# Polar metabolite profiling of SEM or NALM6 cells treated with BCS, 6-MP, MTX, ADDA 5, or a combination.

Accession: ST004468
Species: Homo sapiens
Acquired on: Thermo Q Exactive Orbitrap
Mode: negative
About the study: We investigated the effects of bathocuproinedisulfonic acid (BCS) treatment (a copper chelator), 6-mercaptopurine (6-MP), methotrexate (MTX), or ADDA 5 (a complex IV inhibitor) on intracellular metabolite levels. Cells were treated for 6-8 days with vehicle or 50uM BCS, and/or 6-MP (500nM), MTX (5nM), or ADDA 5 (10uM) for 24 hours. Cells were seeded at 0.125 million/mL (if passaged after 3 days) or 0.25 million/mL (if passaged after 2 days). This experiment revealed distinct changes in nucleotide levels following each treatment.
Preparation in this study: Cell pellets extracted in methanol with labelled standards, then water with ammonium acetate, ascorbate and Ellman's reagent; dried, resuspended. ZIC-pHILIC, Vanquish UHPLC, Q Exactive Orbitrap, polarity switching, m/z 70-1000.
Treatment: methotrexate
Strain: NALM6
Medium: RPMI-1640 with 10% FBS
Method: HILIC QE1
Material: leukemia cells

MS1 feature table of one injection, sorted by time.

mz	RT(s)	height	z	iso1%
128.035	902	5.6e6	-	-
135.030	902	4.9e6	-	-
147.030	902	2.9e6	1	5
145.014	902	2.8e6	-	-
129.019	902	2.6e6	-	-
335.017	902	2.5e6	-	-
105.019	902	2.3e6	-	-
127.004	902	1.6e6	1	5
116.929	902	1.4e6	-	-
88.004	902	9.5e5	-	-
111.009	902	7.5e5	-	-
229.977	902	6.7e5	-	-
155.000	902	5.4e5	-	-
306.986	904	2.5e6	1	13
89.025	907	8.5e5	-	-
378.989	909	6.9e6	1	15
88.988	909	1.8e6	-	-
426.955	909	1.7e6	-	-
381.970	909	1.7e6	1	11
80.965	909	1.0e6	-	-
322.981	909	9.8e5	-	-
390.032	909	7.0e5	-	-
76.970	909	6.1e5	-	-
95.980	909	5.5e5	1	12
291.009	909	5.4e5	-	-
244.008	909	4.7e5	1	13
105.019	910	2.2e6	-	-
412.955	912	4.7e6	1	16
129.019	917	2.3e6	-	-
167.976	917	4.1e5	-	-
155.000	918	6.6e5	-	-
168.984	918	5.2e5	-	-
335.008	920	5.1e5	-	-
129.019	923	2.4e6	-	-
362.037	923	4.2e5	-	-
105.019	925	2.0e6	-	-
138.020	925	1.7e6	-	-
127.004	927	1.1e6	1	9
138.020	933	1.6e6	-	-
138.020	946	1.8e6	-	-
128.035	948	4.5e6	-	-
395.950	948	4.0e5	-	-
155.000	951	3.9e5	-	-
116.929	956	1.7e6	-	-
389.476	956	1.7e6	2	40
779.959	956	1.0e6	1	36
129.019	963	2.0e6	-	-
138.020	969	1.5e6	-	-
127.004	974	1.2e6	-	-
129.020	976	1.9e6	-	-
425.972	996	1.9e6	1	13
116.929	999	1.5e6	-	-
401.960	1000	1.4e6	-	-
158.976	1000	5.5e5	-	-
138.020	1032	1.4e6	-	-
